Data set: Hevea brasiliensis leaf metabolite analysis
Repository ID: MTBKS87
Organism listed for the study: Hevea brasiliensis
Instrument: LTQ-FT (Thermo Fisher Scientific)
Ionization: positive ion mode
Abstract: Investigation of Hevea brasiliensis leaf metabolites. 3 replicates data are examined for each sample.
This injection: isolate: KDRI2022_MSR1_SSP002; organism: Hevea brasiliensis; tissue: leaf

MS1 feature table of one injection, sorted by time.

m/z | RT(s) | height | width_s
429.137 | 841 | 9.4e3 | 12
553.596 | 841 | 8.7e3 | 15
395.173 | 848 | 5.6e3 | 9
309.998 | 850 | 3.0e4 | 21
821.908 | 850 | 9.9e3 | 17
427.191 | 850 | 6.2e3 | 20
610.275 | 851 | 1.1e4 | 103
424.181 | 853 | 9.6e3 | 6
461.097 | 853 | 7.7e3 | 12
469.354 | 854 | 1.2e4 | 19
249.206 | 854 | 6.3e3 | 31
381.036 | 854 | 6.2e3 | 18
298.149 | 854 | 6.1e3 | 9
1123.649 | 854 | 5.4e3 | 33
429.137 | 856 | 1.8e4 | 9
432.147 | 856 | 1.2e4 | 11
271.188 | 856 | 1.1e4 | 19
303.105 | 856 | 1.1e4 | 8
236.184 | 859 | 6.1e3 | 8
381.036 | 859 | 5.5e3 | 11
309.998 | 861 | 2.6e4 | 11
461.097 | 861 | 1.2e4 | 10
467.114 | 861 | 6.4e3 | 16
399.116 | 862 | 2.3e4 | 19
399.122 | 862 | 1.8e4 | 19
394.160 | 862 | 1.3e4 | 17
775.249 | 862 | 5.6e3 | 7
309.999 | 864 | 2.4e4 | 14
775.264 | 864 | 1.6e4 | 10
770.308 | 864 | 5.5e3 | 8
621.237 | 866 | 6.3e3 | 10
843.456 | 866 | 5.7e3 | 10
353.144 | 867 | 1.6e4 | 11
304.099 | 867 | 1.2e4 | 7
415.154 | 867 | 9.6e3 | 5
364.151 | 867 | 9.4e3 | 19
364.158 | 867 | 8.9e3 | 22
745.253 | 867 | 8.7e3 | 7
313.087 | 869 | 8.3e3 | 7
240.144 | 871 | 1.3e4 | 14
